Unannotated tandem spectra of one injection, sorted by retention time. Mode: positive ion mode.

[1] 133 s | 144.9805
strong (>30%): 121.9657 131.9612
medium (5-30%): 85.0270 89.0134 97.9669 114.9578 115.9427 122.0229 125.0248 127.9746 129.0836 132.9617 134.0039 144.9818
weak (<5%): 84.9593 103.9568 117.0684

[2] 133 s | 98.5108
strong (>30%): 87.0054 96.0093
medium (5-30%): 77.9982 82.9944 90.0098 90.9458 96.9982
weak (<5%): 83.9914 87.0302 88.0061

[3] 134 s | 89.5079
strong (>30%): 77.9988 87.0038

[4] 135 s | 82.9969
strong (>30%): 77.9992

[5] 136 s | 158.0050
strong (>30%): 106.9921 114.9698 116.9765 125.0037 135.9449 158.0030
medium (5-30%): 88.9919 97.0001 110.0984 113.1046 113.9652 115.9631 117.9321 124.0430 124.9728 126.9518 128.9446 146.9585 153.9581
weak (<5%): 134.9771 135.9713

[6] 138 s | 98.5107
strong (>30%): 87.0041 96.0093
medium (5-30%): 77.9996 82.9969 92.9998 93.0132 95.0147

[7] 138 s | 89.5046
strong (>30%): 77.9981 87.0036
medium (5-30%): 82.9960 86.0066

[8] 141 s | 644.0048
strong (>30%): 644.0122
medium (5-30%): 582.0155 602.0371 641.0061 641.5044
weak (<5%): 161.9648 285.9490 297.1018 363.7389 404.7032 460.9401 485.7945 538.0085 544.9963 550.8021 557.0397 562.0151 579.9563 581.7609 600.0254 614.7722 641.7205

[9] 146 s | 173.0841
strong (>30%): 131.9304 132.0029
medium (5-30%): 88.0129 90.9040 129.9985 130.9595 131.9750 132.9338 133.9315 148.9799 149.9388 150.9435 155.9708

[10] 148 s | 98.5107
strong (>30%): 87.0047
medium (5-30%): 77.9994 82.9962 84.0001 86.0051 95.0126 96.0095 97.0009
weak (<5%): 77.0007 77.0165 80.9751 81.9970

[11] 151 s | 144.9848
strong (>30%): 121.9656 144.9813
medium (5-30%): 84.9591 131.9599
weak (<5%): 121.0172

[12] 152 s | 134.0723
strong (>30%): 134.0715
medium (5-30%): 79.0536 89.0604 92.9011 100.9416 123.9628 125.0019
weak (<5%): 108.9123 116.9266

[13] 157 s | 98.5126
strong (>30%): 77.9991 87.0038
medium (5-30%): 74.9519 82.9971 90.0038 90.9488 91.9098 95.0082 96.0081 97.0124

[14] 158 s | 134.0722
strong (>30%): 134.0717
medium (5-30%): 92.9014 113.9609
weak (<5%): 87.0994 89.0603 123.9621

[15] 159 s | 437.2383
strong (>30%): 437.2332
medium (5-30%): 119.0872 139.0109 246.9059 253.8734 279.8043 283.0995 292.8362 295.9673 320.9049 348.1938 352.7720 373.2086 374.9995 384.1404 394.7512 402.8295 415.1978 416.0615 416.7752 419.0078 434.7735

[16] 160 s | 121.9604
strong (>30%): 99.9485 113.9644
medium (5-30%): 79.9504 81.9445 90.9449 97.9523 100.9335 104.0089 111.9648 117.9333 117.9550

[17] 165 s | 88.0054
strong (>30%): 77.9987 86.0069

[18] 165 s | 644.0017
strong (>30%): 644.0100
medium (5-30%): 196.9028 210.9196 212.9796 240.9086 246.9352 301.0399 415.9740 458.9033 473.8656 475.9984 528.2436 554.9048 558.0297 562.4059 570.7755 599.9084 602.0193 609.8848 632.8715 641.0078 641.5156

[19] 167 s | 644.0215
strong (>30%): 644.0132
medium (5-30%): 79.0218 92.9508 241.1437 251.9187 314.0121 350.7885 399.2055 462.8050 473.8913 496.6876 555.9034 602.0261 638.7475 641.0093 641.5109
weak (<5%): 210.0175 212.9097 226.9147 247.9368 479.1920 501.0454

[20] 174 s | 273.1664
strong (>30%): 273.1689
medium (5-30%): 113.9631 132.9709 155.9392 166.9882 173.0128 173.0972 174.8972 177.9823 196.0293 220.9096 227.0508 230.8929 250.9048 251.0872 255.1257 261.9092 268.9148
weak (<5%): 127.9779 165.0570 170.8656 250.8618

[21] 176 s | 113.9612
strong (>30%): 113.9639
medium (5-30%): 90.9468 100.9435 108.9571
weak (<5%): 82.0081 83.0655 87.9906 90.9708 91.0023 103.0087

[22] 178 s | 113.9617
strong (>30%): 90.9472 100.9429 113.9634
weak (<5%): 90.0013 91.9973 108.9525

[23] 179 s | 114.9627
strong (>30%): 90.9474 100.9432
medium (5-30%): 74.9379 87.0417 91.9474 91.9994 92.9483 102.9420 114.9662

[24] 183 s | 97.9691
strong (>30%): 87.0045
medium (5-30%): 77.9990 78.9985 86.0036 88.0069 90.9872 96.0081 97.9677

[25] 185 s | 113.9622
strong (>30%): 90.9465 113.9631
medium (5-30%): 100.9420
weak (<5%): 75.9415 83.0617 91.0006 103.0452 108.9593

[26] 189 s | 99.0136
strong (>30%): 87.0040
medium (5-30%): 77.0026 77.9977 82.9957 88.0023 95.9929 96.0084 97.0052

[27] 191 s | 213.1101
strong (>30%): 131.9282 213.1094
medium (5-30%): 84.9611 125.9853 143.9927 149.9420 172.9555
weak (<5%): 97.9710 125.0965 129.9352 135.0903 137.0556 170.9541 170.9746 177.1658 179.1037 182.9932 185.0242 194.1607 196.1270 200.1093

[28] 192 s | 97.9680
strong (>30%): 77.9985 87.0037
medium (5-30%): 82.9979 86.0063 86.0220 88.9522 95.0120 96.0097 97.9693

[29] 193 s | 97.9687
strong (>30%): 87.0035
medium (5-30%): 77.0021 77.9988 96.0099
weak (<5%): 87.1115

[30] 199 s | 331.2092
strong (>30%): 331.2079
medium (5-30%): 133.9707 208.8864 274.9360 301.3622 313.3678 329.1924
weak (<5%): 119.0827 186.0149 189.0779 190.9122 196.9891 208.8498 222.2389 227.1791 228.2029 248.9512 252.0570 300.9315 301.0665 302.8708 307.9565

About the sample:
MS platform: maXis
Study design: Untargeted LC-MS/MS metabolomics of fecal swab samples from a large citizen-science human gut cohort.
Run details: run type: blank
Project: AmericanGut3K dataset
Repository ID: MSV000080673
